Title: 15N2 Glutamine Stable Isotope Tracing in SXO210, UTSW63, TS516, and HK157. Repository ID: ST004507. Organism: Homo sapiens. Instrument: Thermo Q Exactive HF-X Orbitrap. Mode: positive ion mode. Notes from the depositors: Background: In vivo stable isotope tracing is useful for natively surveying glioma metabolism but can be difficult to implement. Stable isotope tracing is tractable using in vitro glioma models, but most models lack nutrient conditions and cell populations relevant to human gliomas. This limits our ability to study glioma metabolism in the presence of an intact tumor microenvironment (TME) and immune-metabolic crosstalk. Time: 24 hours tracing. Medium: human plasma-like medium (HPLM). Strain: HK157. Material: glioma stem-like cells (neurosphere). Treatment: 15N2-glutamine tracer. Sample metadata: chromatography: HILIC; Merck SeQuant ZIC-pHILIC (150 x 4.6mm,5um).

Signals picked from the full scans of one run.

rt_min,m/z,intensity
1.08,224.839,5.5e5
1.10,376.258,3.9e6
1.10,398.398,7.8e5
1.10,745.555,7.6e5
1.10,675.541,7.5e5
1.10,366.237,5.7e5
1.10,769.555,5.3e5
1.12,837.529,9.6e6
1.12,679.435,2.8e6
1.12,158.153,2.4e6
1.12,356.351,7.2e5
1.12,342.335,6.9e5
1.12,214.179,6.3e5
1.15,428.372,7.6e5
1.17,426.356,1.4e6
1.17,330.336,6.9e5
1.23,172.132,6.3e5
1.27,122.096,1.7e6
1.29,135.101,5.3e5
1.29,272.257,5.0e5
1.34,290.268,2.5e7
1.34,368.424,8.5e5
1.34,432.279,4.7e5
1.36,362.368,6.7e5
1.36,388.253,6.2e5
1.38,288.252,5.4e5
1.40,230.247,6.9e5
1.44,300.200,7.6e5
1.44,344.227,7.4e5
1.44,283.174,7.1e5
1.44,186.112,5.0e5
1.46,331.258,5.7e5
1.46,332.217,4.9e5
1.46,100.075,4.8e5
1.48,360.362,3.0e7
1.48,400.340,7.6e5
1.48,240.268,7.5e5
1.50,332.330,1.1e8
1.50,274.273,7.8e6
1.50,239.148,2.2e6
1.50,256.175,6.0e5
1.55,114.091,4.6e7
1.55,83.060,1.8e6
1.57,91.054,1.1e6
1.59,114.091,4.4e7
1.59,195.122,3.6e6
1.59,172.096,8.2e5
1.59,118.086,6.7e5
1.59,332.340,6.2e5
1.59,332.444,5.2e5
1.61,331.204,1.3e6
1.61,332.342,8.4e5
1.61,496.338,6.5e5
1.63,335.104,1.7e6
1.63,138.091,8.6e5
1.63,373.060,7.7e5
1.65,160.042,3.1e6
1.65,176.070,1.5e6
1.65,357.087,5.0e5
1.69,91.054,1.0e6
1.69,343.294,8.5e5
1.69,282.278,6.4e5
1.71,240.231,7.2e5
1.71,112.112,6.6e5
1.73,75.055,3.3e6
1.78,244.190,1.4e7
1.78,198.185,2.7e6
1.78,83.060,2.0e6
1.78,309.125,1.7e6
1.78,180.174,1.5e6
1.80,226.180,2.5e7
1.80,151.096,9.4e5
1.80,208.169,9.2e5
1.80,163.147,6.4e5
1.80,168.122,4.8e5
1.82,266.172,1.7e6
1.86,141.113,1.6e6
1.88,304.299,5.6e7
1.88,212.164,1.9e6
1.88,230.174,7.5e5
1.88,131.081,5.6e5
1.88,212.236,5.0e5
1.90,123.055,1.1e7
1.90,206.138,6.7e6
1.90,89.071,6.0e6
1.90,275.196,5.0e5
1.90,124.086,4.7e5
1.92,228.120,4.8e5
1.94,123.055,3.7e7
1.94,298.096,4.2e6
1.94,136.061,8.0e5
2.11,75.055,4.4e6
2.11,118.086,9.6e5
2.23,75.055,4.2e6
2.23,83.060,1.7e6
2.32,171.148,5.7e5
2.36,231.062,3.6e6
2.36,130.159,1.6e6
2.42,83.060,1.9e6
2.46,75.055,4.0e6
2.46,141.113,2.0e6
2.48,393.172,1.1e7
2.58,171.148,5.4e5
2.60,231.062,3.5e6
2.61,144.982,1.3e6
2.65,83.060,1.8e6
2.69,83.060,2.0e6
2.69,170.081,1.7e6
2.75,141.113,2.2e6
2.75,130.159,2.1e6
2.75,171.149,5.6e5
2.77,212.095,4.0e6
2.77,170.081,2.1e6
2.83,141.113,2.2e6
2.83,170.081,2.1e6
2.91,75.055,2.5e6
2.91,88.076,1.7e6
2.95,141.113,2.3e6
3.02,212.095,4.7e6
3.02,75.055,3.2e6
3.10,75.055,3.7e6
3.10,171.149,6.1e5
3.12,130.159,2.1e6
3.18,75.055,3.1e6
3.20,171.149,5.2e5
3.24,130.159,2.0e6
3.26,88.076,1.5e6
3.35,212.095,4.4e6
3.35,75.055,3.7e6
3.35,134.081,5.9e5
3.37,112.112,7.8e5
3.39,83.060,1.9e6
3.41,75.055,3.7e6
3.43,231.062,4.5e6
3.43,130.159,1.9e6
3.45,171.149,6.0e5
3.49,88.076,1.6e6
3.51,75.055,3.5e6
3.51,88.112,6.8e5
3.57,89.071,1.5e6
3.59,118.122,1.1e6
3.61,83.060,2.3e6
3.61,171.149,5.6e5
3.61,102.127,5.5e5
3.63,75.055,3.9e6
3.63,141.113,3.0e6
3.65,112.112,6.2e5
3.67,75.055,4.1e6
3.73,75.055,3.2e6
3.74,88.076,1.4e6
3.76,75.055,3.5e6
3.80,118.122,3.9e6
3.80,89.071,2.0e6
3.86,118.122,5.6e6
3.86,171.149,6.2e5
3.88,83.060,1.9e6
3.94,75.055,2.6e6
3.94,89.071,1.8e6
4.00,75.055,2.9e6
4.04,75.055,2.9e6
4.08,118.123,7.1e6
4.08,88.076,9.6e5
4.10,75.055,2.9e6
4.10,89.071,1.7e6
4.10,86.096,1.3e6
4.12,118.122,7.2e6
4.16,118.086,1.3e6
4.17,246.169,1.1e6
4.21,89.071,1.6e6
4.21,101.071,8.2e5
4.23,230.247,1.8e6
4.25,83.060,1.6e6
4.25,118.086,1.6e6
4.29,134.117,8.7e5
4.31,102.128,1.0e6
4.33,75.055,2.2e6
4.33,83.060,1.5e6
4.35,171.149,5.7e5
4.39,136.062,1.4e6
4.43,268.103,3.0e6
4.43,134.117,2.2e6
4.49,114.066,8.2e6
4.49,210.109,8.9e5
4.49,170.117,4.9e5
4.53,232.154,6.7e6
4.53,170.128,6.8e5
4.55,141.113,1.0e6
4.57,114.066,4.5e7
4.57,75.055,1.8e6
4.60,136.048,1.3e6
4.60,227.124,1.2e6
4.60,152.022,1.0e6
4.62,114.066,4.9e7
4.64,83.060,1.6e6
4.68,102.128,2.0e6
4.70,139.050,6.0e5
4.70,121.039,5.4e5
4.72,222.115,1.9e7
4.72,260.071,3.1e6
4.72,244.097,3.0e6
